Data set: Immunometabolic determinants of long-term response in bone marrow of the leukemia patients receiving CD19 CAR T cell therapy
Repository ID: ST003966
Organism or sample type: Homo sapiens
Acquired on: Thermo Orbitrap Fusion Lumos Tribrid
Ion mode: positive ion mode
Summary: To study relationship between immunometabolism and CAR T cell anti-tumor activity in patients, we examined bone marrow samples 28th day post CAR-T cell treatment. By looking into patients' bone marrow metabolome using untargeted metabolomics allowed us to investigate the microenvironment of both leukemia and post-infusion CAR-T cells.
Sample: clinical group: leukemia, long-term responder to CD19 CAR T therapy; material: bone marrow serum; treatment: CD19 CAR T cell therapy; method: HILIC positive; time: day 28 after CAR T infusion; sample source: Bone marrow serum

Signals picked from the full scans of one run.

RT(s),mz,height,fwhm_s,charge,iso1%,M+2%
780,114.0913,3.1e5,11,-,-,-
781,80.1310,6.3e5,4,-,-,-
782,126.1364,9.6e5,10,-,-,-
782,124.0869,4.9e5,4,-,-,-
782,118.0862,3.2e5,30,-,-,-
784,122.0964,3.6e5,17,-,-,-
785,80.1310,6.4e5,3,-,-,-
787,126.1364,9.0e5,5,-,-,-
787,80.9478,1.8e5,117,-,-,-
790,126.1364,8.9e5,4,-,-,-
790,124.0869,5.5e5,8,-,-,-
791,104.1070,5.7e5,8,-,-,-
794,81.0447,4.3e5,34,-,-,-
795,126.1364,9.1e5,6,-,-,-
795,80.1310,6.4e5,14,-,-,-
798,122.0964,4.4e5,18,-,-,-
799,125.1073,1.4e6,97,-,-,-
799,114.0913,4.1e5,10,-,-,-
800,124.0869,6.1e5,8,-,-,-
800,104.1069,5.3e5,5,-,-,-
800,266.1728,3.0e5,132,-,-,-
800,74.0964,1.1e6,32,-,-,-
801,126.1364,8.9e5,4,-,-,-
802,83.0604,7.6e5,29,-,-,-
805,122.0964,3.8e5,3,-,-,-
806,74.0964,1.0e6,6,-,-,-
806,126.1364,9.5e5,17,-,-,-
809,83.0603,8.2e5,8,-,-,-
809,124.0869,5.9e5,4,-,-,-
809,80.1309,6.0e5,5,-,-,-
810,114.0913,4.2e5,4,-,-,-
812,83.0603,7.7e5,2,-,-,-
814,80.1309,5.8e5,4,-,-,-
814,122.0964,4.4e5,10,-,-,-
814,118.0862,3.0e5,74,-,-,-
815,74.0964,1.1e6,10,-,-,-
815,83.0603,8.4e5,2,-,-,-
815,114.0913,4.2e5,8,-,-,-
817,124.0869,6.7e5,8,-,-,-
817,178.2888,2.2e5,10,-,-,-
818,104.1070,9.2e5,15,-,-,-
818,122.0964,4.1e5,4,-,-,-
822,126.1364,8.7e5,4,-,-,-
822,124.0869,6.3e5,4,-,-,-
824,125.1073,1.7e6,27,-,-,-
824,80.1310,6.1e5,24,-,-,-
824,114.0913,4.5e5,6,-,-,-
825,74.0964,1.2e6,9,-,-,-
825,124.0869,7.5e5,5,-,-,-
827,126.1364,9.1e5,6,-,-,-
828,74.0964,1.1e6,5,-,-,-
828,104.1070,9.9e5,4,1,5,-
828,86.0964,4.6e5,37,-,-,-
829,124.0869,7.3e5,13,-,-,-
830,81.0447,4.5e5,22,-,-,-
831,114.0913,4.4e5,6,-,-,-
832,74.0964,1.3e6,2,-,-,-
832,126.1364,8.7e5,4,-,-,-
835,114.0913,4.5e5,5,1,9,-
837,122.0964,4.8e5,19,-,-,-
839,122.0964,4.8e5,5,-,-,-
841,126.1364,9.2e5,9,-,-,-
842,74.0964,1.2e6,10,-,-,-
843,83.0604,1.1e6,25,-,-,-
843,114.0913,5.1e5,8,-,-,-
845,126.1364,8.3e5,2,-,-,-
845,124.0869,7.6e5,5,-,-,-
845,122.0964,4.9e5,4,-,-,-
847,104.1070,9.6e5,10,-,-,-
848,124.0869,1.0e6,6,-,-,-
851,126.1364,8.5e5,10,-,-,-
851,104.1070,8.1e5,6,1,8,-
851,122.0964,4.9e5,5,-,-,-
851,86.0964,4.4e5,12,-,-,-
852,83.0603,1.0e6,8,-,-,-
853,178.2899,1.7e5,10,-,-,-
856,74.0964,1.3e6,15,-,-,-
856,83.0603,1.1e6,3,-,-,-
856,124.0869,8.3e5,6,-,-,-
856,114.0913,5.2e5,8,-,-,-
857,126.1364,8.0e5,6,-,-,-
858,83.0603,1.1e6,2,-,-,-
858,80.1309,5.3e5,9,-,-,-
859,104.1070,8.9e5,8,-,-,-
859,124.0869,8.8e5,3,-,-,-
859,86.0964,4.8e5,14,-,-,-
859,81.0447,4.4e5,27,-,-,-
861,83.0603,1.1e6,4,-,-,-
861,74.0964,1.2e6,5,-,-,-
861,114.0913,5.1e5,2,-,-,-
864,126.1364,7.8e5,2,-,-,-
865,114.0913,5.3e5,6,-,-,-
866,83.0603,1.2e6,10,-,-,-
867,104.1069,1.0e6,7,-,-,-
867,80.1310,5.7e5,20,-,-,-
867,178.2874,1.9e5,7,-,-,-
868,124.0869,1.0e6,16,-,-,-
869,126.1364,7.9e5,2,-,-,-
869,86.0964,4.9e5,7,-,-,-
870,122.0964,6.1e5,19,-,-,-
